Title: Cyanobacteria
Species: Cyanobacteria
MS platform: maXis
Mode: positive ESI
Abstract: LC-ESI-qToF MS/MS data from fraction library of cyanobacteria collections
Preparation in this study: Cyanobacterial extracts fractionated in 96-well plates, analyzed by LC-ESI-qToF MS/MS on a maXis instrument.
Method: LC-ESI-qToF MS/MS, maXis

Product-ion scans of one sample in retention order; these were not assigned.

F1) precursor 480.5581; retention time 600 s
114.1191 : 45
126.0186 : 46
150.1012 : 46
156.0153 : 46
171.9758 : 49
179.0657 : 49
185.8970 : 53
196.1202 : 46
198.2246 : 45
253.0981 : 54
254.0077 : 57
256.2982 : 43
283.1783 : 47
289.6842 : 51
319.1252 : 42
325.1908 : 44
326.9230 : 47
329.1687 : 48
329.2482 : 53
334.7858 : 47
352.8448 : 48
361.8743 : 55
373.2138 : 46
381.3046 : 51
396.3742 : 51
415.2162 : 44
437.9792 : 47
438.2417 : 56
438.2791 : 44
447.4239 : 46
456.7486 : 46
477.2903 : 68
477.3264 : 100
477.7631 : 44
478.2984 : 71
478.3580 : 89

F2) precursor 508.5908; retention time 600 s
156.0799 : 40
163.0714 : 44
168.9874 : 46
172.0724 : 48
174.1305 : 40
200.9520 : 35
215.0522 : 41
215.9725 : 48
247.9665 : 41
248.7820 : 45
254.2837 : 53
270.3132 : 28
273.1460 : 35
306.8968 : 35
317.1125 : 36
358.2752 : 55
370.1787 : 43
370.9833 : 37
385.1383 : 50
442.8654 : 34
465.3209 : 36
467.7540 : 44
472.2673 : 44
474.7314 : 47
475.2248 : 50
492.5315 : 44
501.2476 : 56
504.7395 : 44
505.4195 : 100
506.4207 : 67

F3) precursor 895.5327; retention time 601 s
135.1161 : 31
141.0680 : 30
149.1348 : 29
169.0493 : 29
189.1646 : 34
248.2108 : 32
275.2325 : 48
299.0707 : 34
301.0721 : 48
353.1623 : 28
407.2592 : 39
425.2029 : 34
428.3235 : 30
437.2792 : 28
450.2719 : 53
471.3145 : 40
507.4283 : 44
522.6080 : 32
566.8927 : 32
575.3012 : 32
575.4114 : 28
576.2902 : 28
577.3079 : 38
605.3505 : 66
670.5089 : 31
800.5571 : 30
833.5052 : 34
833.5627 : 31
834.5313 : 29
845.4128 : 29
852.5101 : 34
852.5604 : 32
880.5768 : 32
891.5621 : 68
892.5610 : 100
893.5740 : 72

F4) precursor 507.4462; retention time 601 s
141.1602 : 75
156.9911 : 81
211.0286 : 68
242.2827 : 81
258.2404 : 81
258.7908 : 73
270.3177 : 69
308.1633 : 63
317.2716 : 73
321.1046 : 75
370.9790 : 71
393.3088 : 61
437.1252 : 64
437.2366 : 81
438.2351 : 76
456.2420 : 73
464.2777 : 80
474.7440 : 85
490.5408 : 63
501.2662 : 64
505.2667 : 75
505.3562 : 83
505.4198 : 100
505.4904 : 71

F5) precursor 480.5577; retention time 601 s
93.0687 : 10
149.0251 : 8
228.2750 : 7
242.2827 : 8
271.1789 : 8
287.1556 : 8
297.1532 : 8
304.1273 : 6
319.1177 : 7
346.8548 : 6
365.3007 : 10
396.1479 : 7
397.1745 : 8
413.2817 : 6
439.1541 : 10
449.4487 : 7
455.7533 : 10
477.2407 : 6
480.5509 : 100

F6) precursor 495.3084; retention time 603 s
158.9652 : 29
182.0715 : 40
184.9780 : 32
203.1782 : 26
226.9507 : 100
231.1436 : 43
231.7795 : 32
270.3209 : 27
273.7875 : 30
274.2849 : 32
288.9121 : 37
307.0673 : 25
317.9810 : 28
331.0704 : 26
333.1850 : 47
361.2305 : 26
364.8330 : 27
393.2930 : 25
395.7400 : 26
411.2711 : 32
413.2678 : 34
416.2668 : 27
425.9091 : 26
429.2961 : 28
434.2754 : 26
457.2544 : 30
470.5426 : 26
492.3145 : 27
492.4470 : 30
492.5553 : 23
493.3174 : 25
493.3900 : 18

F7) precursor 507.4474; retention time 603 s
111.0779 : 100
157.0011 : 66
186.8913 : 81
200.1062 : 64
226.9473 : 70
249.1021 : 76
256.2613 : 59
256.2932 : 63
284.2894 : 90
302.1902 : 64
305.1278 : 75
306.8894 : 86
313.1797 : 64
347.1625 : 66
361.1916 : 80
371.1400 : 59
421.2150 : 76
437.2361 : 76
442.8864 : 71
447.3078 : 66
449.7737 : 88
467.2844 : 61
467.3748 : 73
470.2922 : 85
473.3097 : 63
481.2534 : 64
489.3294 : 78
504.2606 : 66
504.5292 : 44
504.9357 : 76

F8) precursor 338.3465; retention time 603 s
97.0661 : 17
100.1133 : 17
109.1004 : 15
114.0897 : 15
123.1166 : 39
128.1090 : 18
129.1137 : 19
135.1128 : 18
139.1128 : 22
139.1490 : 16
149.1324 : 16
152.1488 : 22
153.1281 : 23
163.1499 : 16
184.1678 : 20
195.2096 : 16
198.1888 : 16
198.8666 : 18
212.2021 : 16
219.2098 : 15
221.2345 : 16
223.2006 : 17
233.2240 : 19
240.2301 : 24
240.2597 : 15
251.2426 : 32
254.2475 : 26
265.2533 : 16
279.2760 : 18
280.2734 : 16
292.9688 : 21
295.2659 : 18
298.3037 : 18
303.3010 : 38
321.3110 : 100
322.3179 : 29

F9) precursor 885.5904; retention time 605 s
111.0823 : 2
163.1451 : 2
177.1613 : 2
199.0830 : 2
226.9541 : 2
228.1069 : 2
241.0702 : 2
262.1446 : 2
281.1608 : 2
301.1389 : 3
396.0930 : 2
410.4747 : 2
413.2660 : 36
414.2680 : 9
415.2643 : 3
444.7907 : 2
452.3770 : 2
457.2508 : 2
478.3072 : 2
494.5618 : 9
495.3008 : 100
495.5751 : 6
496.3039 : 34
496.5513 : 2
497.3023 : 8
504.2524 : 2
510.2994 : 3
549.5147 : 2
573.3005 : 2
597.2958 : 2
608.2822 : 2
702.1411 : 2
716.5162 : 2
836.5512 : 3
882.6238 : 3
883.5792 : 6

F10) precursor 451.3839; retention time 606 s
140.0654 : 12
149.0278 : 16
179.1088 : 12
189.0144 : 13
199.1758 : 13
225.8791 : 12
226.9512 : 16
232.1376 : 13
234.0884 : 15
283.1836 : 11
287.2101 : 11
314.8555 : 11
316.0114 : 12
335.1357 : 13
339.3314 : 12
341.2442 : 13
359.0028 : 12
377.2312 : 12
382.9272 : 13
385.1933 : 13
387.3250 : 13
403.1871 : 12
410.2110 : 12
413.2672 : 100
414.2661 : 21
417.2508 : 12
425.9879 : 13
431.3571 : 11
432.3911 : 12
437.2758 : 12
448.4122 : 14
449.2026 : 24
449.2762 : 50
449.3621 : 82
449.7829 : 17

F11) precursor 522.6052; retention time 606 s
137.0899 : 22
142.0794 : 25
182.8865 : 31
184.8917 : 34
185.1191 : 30
213.0751 : 28
220.0780 : 22
252.8820 : 22
256.2617 : 22
267.1566 : 27
289.8436 : 23
300.1806 : 23
305.1561 : 28
320.8628 : 21
321.8653 : 22
357.1499 : 21
361.3257 : 22
362.1984 : 22
388.8463 : 24
389.8556 : 22
410.3440 : 27
423.1787 : 23
428.1966 : 21
437.0678 : 21
451.3686 : 100
452.3822 : 51
461.7647 : 33
483.2473 : 22
485.3453 : 22
486.2841 : 25
498.6060 : 23
500.2562 : 37
503.4172 : 29
518.2430 : 26
520.0842 : 26
520.5824 : 46

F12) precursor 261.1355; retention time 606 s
155.1988 : 74
202.8638 : 50
239.0782 : 54
259.1155 : 60
259.1468 : 54
259.1757 : 59
259.2777 : 100

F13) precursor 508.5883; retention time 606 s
133.0812 : 6
151.1491 : 5
155.0697 : 6
208.0329 : 8
215.0932 : 8
216.1014 : 6
225.1618 : 6
226.9722 : 6
255.2814 : 6
256.2666 : 5
256.2936 : 5
301.0191 : 6
304.1730 : 5
308.0521 : 5
318.9121 : 6
372.1652 : 8
372.1920 : 6
375.0408 : 4
392.2327 : 5
413.2519 : 5
425.1421 : 6
430.2335 : 8
438.2294 : 6
442.3304 : 5
452.9457 : 6
453.8084 : 5
464.5316 : 5
465.2482 : 6
468.3442 : 6
475.2866 : 7
478.2900 : 5
484.7886 : 7
489.4712 : 6
505.3359 : 7
505.5092 : 6
508.5836 : 100

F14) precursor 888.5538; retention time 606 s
120.0846 : 47
121.1053 : 51
139.1107 : 56
153.0514 : 53
175.0774 : 52
193.1189 : 53
201.1703 : 59
203.1822 : 52
257.2297 : 100
265.9609 : 93
277.2236 : 48
294.1321 : 49
311.2988 : 49
339.2948 : 57
348.0426 : 48
367.1906 : 60
449.3187 : 59
451.3714 : 64
452.2682 : 49
465.2482 : 48
471.3122 : 48
496.3184 : 91
550.3223 : 53
558.3304 : 53
579.3771 : 54
609.2624 : 79
611.2713 : 60
612.2975 : 52
618.3420 : 62
737.8983 : 61
861.5023 : 50
866.5705 : 51
873.6487 : 50
884.6093 : 71
885.5925 : 83
886.6859 : 83

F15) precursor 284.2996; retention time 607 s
232.1823 : 1
255.2233 : 1
266.2816 : 2
284.2956 : 100

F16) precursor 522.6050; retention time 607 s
129.9879 : 49
145.1029 : 42
184.8857 : 54
197.0545 : 35
201.1630 : 41
257.2271 : 97
270.3182 : 85
271.3194 : 40
283.2596 : 45
317.9875 : 38
320.8656 : 41
335.1090 : 50
347.1100 : 37
384.9225 : 39
388.8688 : 36
413.2707 : 41
422.2279 : 50
430.9134 : 38
452.3733 : 49
453.1856 : 46
453.3720 : 40
481.7592 : 41
482.2399 : 44
490.3329 : 42
500.7620 : 51
501.0872 : 61
519.2224 : 39
519.8400 : 50
520.3466 : 38
520.5810 : 100

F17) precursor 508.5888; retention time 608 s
155.0741 : 100
164.1528 : 78
165.0695 : 73
187.1468 : 68
257.3090 : 58
261.0879 : 61
278.9285 : 68
284.2788 : 75
303.1073 : 75
306.8944 : 73
308.8900 : 59
310.9923 : 76
334.8176 : 63
366.8957 : 78
370.1394 : 71
371.1653 : 63
377.2067 : 70
383.1946 : 66
398.6905 : 63
413.2383 : 81
421.2021 : 59
425.1488 : 63
425.9782 : 64
435.7815 : 100
440.9736 : 63
455.2683 : 83
465.5171 : 73
473.3045 : 92
505.5176 : 51
506.5161 : 59
506.5542 : 70

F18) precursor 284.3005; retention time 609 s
111.1161 : 1
266.2820 : 2
284.2963 : 100

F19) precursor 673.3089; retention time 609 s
127.1132 : 9
158.9596 : 9
185.8830 : 8
192.0771 : 9
331.0555 : 9
342.3029 : 8
362.9229 : 8
411.3351 : 8
463.2528 : 8
477.4880 : 8
501.2032 : 9
509.1983 : 20
510.2018 : 13
514.2350 : 10
524.2029 : 8
527.2114 : 22
528.1990 : 9
537.2286 : 16
539.7872 : 8
541.2679 : 9
559.2657 : 8
566.2241 : 8
575.1243 : 9
576.3612 : 8
591.3022 : 8
619.2791 : 8
641.2736 : 14
642.2737 : 37
642.4177 : 8
643.2932 : 27
643.4168 : 9
644.3461 : 9
656.5228 : 8
669.9280 : 8
670.9874 : 8
673.2998 : 100

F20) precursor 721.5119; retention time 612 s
117.1228 : 54
202.1768 : 51
211.1817 : 60
215.1982 : 57
227.0058 : 70
237.2931 : 51
257.1692 : 58
263.2198 : 57
264.2266 : 58
265.1819 : 60
288.9960 : 58
305.7239 : 67
307.0269 : 63
329.3170 : 49
360.6903 : 57
383.2959 : 49
412.4128 : 55
431.0241 : 49
454.4195 : 70
497.9432 : 51
498.3875 : 50
515.0233 : 57
520.4583 : 58
556.4710 : 55
567.0101 : 61
579.4626 : 62
584.0073 : 54
641.5034 : 55
651.4683 : 55
657.5180 : 76
669.5206 : 52
708.5571 : 62
716.7028 : 58
717.6183 : 52
717.6927 : 79
719.6531 : 100

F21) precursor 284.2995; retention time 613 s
109.1344 : 80
143.8233 : 69
144.0311 : 100
157.1139 : 66
157.1962 : 56
172.1782 : 77
183.0868 : 72
198.7904 : 73
203.9315 : 88
215.1459 : 66
220.9751 : 56
229.1096 : 86
239.1610 : 55
240.2679 : 61
242.0482 : 80
243.8572 : 67
244.0096 : 66
244.9931 : 55
245.2238 : 61
246.0006 : 83
269.2201 : 84
280.0370 : 78
282.1664 : 58

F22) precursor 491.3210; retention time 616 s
94.0837 : 56
135.1494 : 41
158.9937 : 41
204.9073 : 48
216.9766 : 44
223.1982 : 45
227.0066 : 64
259.2346 : 42
288.9894 : 41
304.7563 : 44
344.8834 : 47
353.1348 : 40
353.8907 : 39
354.3102 : 50
363.8755 : 48
381.3760 : 54
381.9049 : 51
384.9801 : 68
413.4431 : 47
423.2996 : 39
425.2270 : 48
445.3456 : 56
449.3742 : 41
451.8854 : 48
453.3915 : 45
453.8927 : 42
455.5136 : 44
471.4301 : 55
473.4355 : 41
488.9573 : 53
489.4251 : 91
489.4931 : 100

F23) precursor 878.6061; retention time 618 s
159.0497 : 21
227.0652 : 28
346.2712 : 18
361.4177 : 19
400.9977 : 20
419.4648 : 19
427.4982 : 26
431.1074 : 18
431.5084 : 18
445.4728 : 19
449.4820 : 41
464.5638 : 23
466.5267 : 21
491.5532 : 27
538.5620 : 18
558.5806 : 20
559.6010 : 20
580.6026 : 18
599.6085 : 18
600.6095 : 22
601.6805 : 23
602.6354 : 29
603.6393 : 84
606.2062 : 18
609.6368 : 27
822.9327 : 23
825.8707 : 20
832.9512 : 21
833.9484 : 22
835.9697 : 19
847.9214 : 20
854.9792 : 22
858.0320 : 20
875.9670 : 100
876.9739 : 55

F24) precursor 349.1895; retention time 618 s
247.2504 : 77
346.3157 : 100
347.3352 : 56

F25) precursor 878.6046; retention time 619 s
151.1581 : 45
159.0466 : 64
194.1544 : 39
227.0685 : 53
238.2595 : 42
256.1827 : 37
265.3119 : 38
271.1119 : 49
280.1992 : 41
282.2255 : 45
303.2394 : 41
305.2499 : 44
315.3244 : 50
327.2634 : 39
339.0250 : 52
352.9773 : 42
428.4944 : 50
430.5036 : 38
436.5178 : 38
449.5048 : 41
464.4822 : 40
525.5634 : 47
557.7747 : 41
593.6231 : 39
602.6638 : 100
603.6392 : 38
604.6714 : 52
609.6443 : 46
675.7734 : 45
678.0555 : 39
736.7194 : 43
850.9155 : 39
873.2432 : 39
875.9893 : 87
876.0904 : 49
876.9927 : 50

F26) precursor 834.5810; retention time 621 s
227.0648 : 7
249.1890 : 5
282.2156 : 17
295.0765 : 6
300.2371 : 9
433.3854 : 4
540.5819 : 6
541.5768 : 4
558.6005 : 100
559.6041 : 38
559.7021 : 4
560.6107 : 23
561.6137 : 9
703.2229 : 12
816.9712 : 4
831.8618 : 4
831.9583 : 9
832.0007 : 7
832.9608 : 6
834.5721 : 5

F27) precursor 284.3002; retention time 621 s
178.2157 : 100
243.1577 : 69
249.9815 : 73

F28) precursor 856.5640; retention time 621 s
95.1334 : 43
130.1417 : 51
133.1591 : 43
147.1831 : 45
151.1094 : 44
177.2232 : 45
227.0602 : 48
243.0770 : 56
245.0581 : 54
249.2550 : 42
315.3517 : 42
357.3054 : 51
381.3627 : 47
401.4552 : 42
449.4997 : 60
563.6167 : 94
577.5995 : 83
580.5939 : 91
583.6027 : 47
583.6845 : 45
586.5738 : 45
605.7338 : 47
656.1023 : 46
720.8448 : 43
787.9511 : 44
810.9042 : 47
813.9922 : 100
816.0085 : 45
817.9545 : 43
839.0039 : 47
852.4140 : 44
852.8442 : 52
853.8851 : 78
854.0060 : 89
854.1644 : 47
855.0042 : 91

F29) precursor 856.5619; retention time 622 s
105.0978 : 45
135.1492 : 37
153.9667 : 41
257.2899 : 65
305.2444 : 37
313.2601 : 37
320.9373 : 39
347.2773 : 54
406.8828 : 38
415.3663 : 36
433.2460 : 35
443.3177 : 40
455.4050 : 38
480.3981 : 51
498.4430 : 39
515.9023 : 49
542.4300 : 41
553.4211 : 47
567.0318 : 53
579.5373 : 71
580.4409 : 69
581.4554 : 45
582.4607 : 79
584.0215 : 38
649.6442 : 35
661.6469 : 35
703.0774 : 35
704.9258 : 35
713.4495 : 36
775.6588 : 50
813.7752 : 60
813.8289 : 38
814.8400 : 41
819.6825 : 50
853.7709 : 100
854.8047 : 62

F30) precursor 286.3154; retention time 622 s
115.9897 : 80
123.9463 : 88
202.9217 : 100
216.1862 : 74
220.9948 : 100
230.9250 : 80
245.1701 : 86

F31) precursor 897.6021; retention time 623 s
149.1759 : 10
153.0922 : 8
161.1726 : 10
175.1543 : 7
227.0080 : 9
239.2534 : 8
245.2481 : 8
247.2628 : 9
257.2899 : 9
267.2087 : 8
273.2094 : 7
301.1464 : 14
427.3868 : 7
439.3887 : 12
443.3890 : 7
476.4102 : 7
480.6699 : 7
557.0138 : 7
574.4410 : 8
579.4846 : 8
580.4642 : 10
613.4864 : 8
618.4942 : 10
619.4956 : 24
623.5144 : 10
635.0900 : 9
762.7394 : 7
851.7434 : 8
856.7541 : 100
857.5615 : 9
857.7624 : 100
858.7701 : 22
880.8094 : 8
883.8370 : 8
894.8039 : 15
895.8000 : 9

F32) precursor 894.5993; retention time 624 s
137.1320 : 5
140.9691 : 5
215.1751 : 6
216.1835 : 5
218.1573 : 5
252.1685 : 6
257.2258 : 7
275.2479 : 5
311.2463 : 6
342.1458 : 6
362.9243 : 6
367.1985 : 6
373.2182 : 5
430.9070 : 6
449.2670 : 6
453.1917 : 5
467.3286 : 8
485.3149 : 5
511.3030 : 6
512.0504 : 6
575.3019 : 5
618.3371 : 12
619.3359 : 10
747.4773 : 5
763.5494 : 5
797.5436 : 5
824.5952 : 8
834.5763 : 7
856.5487 : 100
856.8127 : 5
857.5488 : 50
857.6509 : 6
858.5576 : 15
859.5939 : 6
890.5848 : 9
891.5632 : 8

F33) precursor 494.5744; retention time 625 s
125.0196 : 2
137.0945 : 2
151.1515 : 2
205.1663 : 2
226.9525 : 10
252.1397 : 2
257.0986 : 2
278.8096 : 2
285.3141 : 2
285.7076 : 2
288.9365 : 2
298.3453 : 2
333.2072 : 2
339.1076 : 2
358.0869 : 2
362.9240 : 4
377.3315 : 2
379.7943 : 2
403.1349 : 2
427.2853 : 2
429.0287 : 2
437.2465 : 2
441.2341 : 2
451.3560 : 3
451.7814 : 2
453.7830 : 2
457.8765 : 2
461.4907 : 2
471.7885 : 3
472.4706 : 2
490.5679 : 2
491.7235 : 2
492.5498 : 5
494.5675 : 100

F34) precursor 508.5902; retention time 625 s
136.0873 : 68
176.1481 : 88
187.1486 : 54
216.0925 : 61
216.1773 : 65
226.9481 : 74
230.0426 : 46
234.0700 : 61
242.2861 : 84
254.2996 : 61
256.3016 : 79
267.9443 : 61
270.3184 : 100
280.0972 : 95
288.9260 : 89
300.9464 : 61
305.9770 : 93
331.0455 : 63
338.0054 : 75
371.8578 : 89
381.2813 : 61
401.8213 : 75
438.2473 : 88
439.1463 : 63
451.4768 : 88
453.7803 : 84
461.3690 : 75
465.2737 : 77
475.1956 : 75

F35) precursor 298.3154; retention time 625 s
158.9700 : 7
185.8916 : 11
200.9830 : 7
252.8702 : 8
296.7763 : 7
298.3129 : 100

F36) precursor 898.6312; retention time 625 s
81.8852 : 5
203.1955 : 6
205.0894 : 5
208.1476 : 6
249.1746 : 5
256.2170 : 5
257.2266 : 15
258.2286 : 5
379.2399 : 6
470.3334 : 5
475.2911 : 5
515.4240 : 5
540.8109 : 6
566.8698 : 5
582.8791 : 5
620.2120 : 6
666.1569 : 5
748.4996 : 5
761.1525 : 5
818.5665 : 5
824.5863 : 10
825.5867 : 10
832.3058 : 5
834.5707 : 6
852.5732 : 5
853.5751 : 9
856.5511 : 100
856.6528 : 5
857.5491 : 64
858.5523 : 24
859.5734 : 9
860.5405 : 50
861.5525 : 16
862.5428 : 10
894.8886 : 6
896.6031 : 6

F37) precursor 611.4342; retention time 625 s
165.0956 : 65
168.0831 : 81
195.0986 : 65
226.9537 : 58
252.8829 : 80
282.3066 : 68
331.1939 : 78
336.9274 : 52
361.1137 : 67
369.2182 : 67
398.2387 : 58
430.9064 : 54
440.2438 : 54
447.3421 : 64
472.9029 : 67
492.2886 : 65
501.3560 : 71
528.4414 : 61
544.9938 : 51
570.3294 : 84
577.3043 : 62
582.6293 : 54
588.3987 : 83
593.9733 : 52
597.2520 : 54
598.2543 : 68
600.9347 : 74
601.4568 : 68
608.3878 : 54
608.9529 : 75
609.0904 : 65
609.2918 : 51
609.3283 : 71
609.3722 : 100

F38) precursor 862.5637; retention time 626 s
131.0820 : 4
158.9650 : 4
173.0257 : 8
226.9481 : 8
243.9494 : 4
257.2291 : 4
275.2453 : 5
384.2405 : 4
425.2732 : 4
431.2577 : 5
434.2696 : 5
435.2633 : 4
441.2986 : 4
449.2552 : 5
452.2849 : 4
456.8592 : 5
457.2762 : 5
519.2944 : 5
525.2664 : 4
542.2870 : 16
543.2924 : 5
588.3178 : 4
589.8382 : 4
593.7987 : 4
607.4411 : 5
618.4488 : 4
661.5162 : 4
686.7426 : 6
722.3990 : 4
728.7733 : 4
814.6241 : 4
858.5590 : 12
859.5480 : 18
860.5430 : 100
860.7347 : 4
862.5524 : 29

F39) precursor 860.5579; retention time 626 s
226.9501 : 10
241.1131 : 4
241.1625 : 4
284.1283 : 4
312.0887 : 5
319.0999 : 4
365.2017 : 4
391.2156 : 4
393.1982 : 4
399.3129 : 4
433.2741 : 5
441.3003 : 7
449.2648 : 6
451.2924 : 5
455.3188 : 4
480.5507 : 4
483.8941 : 4
542.2822 : 13
542.8114 : 4
580.3039 : 12
581.2974 : 4
581.3417 : 5
589.2188 : 4
641.7324 : 4
661.8326 : 4
672.6801 : 4
725.7504 : 4
728.7941 : 4
768.6097 : 4
813.5904 : 9
825.5774 : 4
844.3597 : 4
856.5490 : 65
857.5526 : 100
858.5605 : 43
858.8073 : 4

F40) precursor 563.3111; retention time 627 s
135.1160 : 18
158.9625 : 16
226.9526 : 40
292.0837 : 19
294.9395 : 26
296.3304 : 18
330.8441 : 20
362.7523 : 21
362.9270 : 37
399.2476 : 20
419.2352 : 18
427.2778 : 20
430.9249 : 29
433.1929 : 16
433.2331 : 22
434.1633 : 21
435.2454 : 41
436.2614 : 22
448.2220 : 42
448.2764 : 16
461.2367 : 53
462.3712 : 18
473.2316 : 18
483.7759 : 20
484.0780 : 16
487.4380 : 16
492.2349 : 19
507.2878 : 26
517.2755 : 17
535.2665 : 83
535.3083 : 100
536.3113 : 27
537.2706 : 17
559.5621 : 16
561.3320 : 27
561.3893 : 25
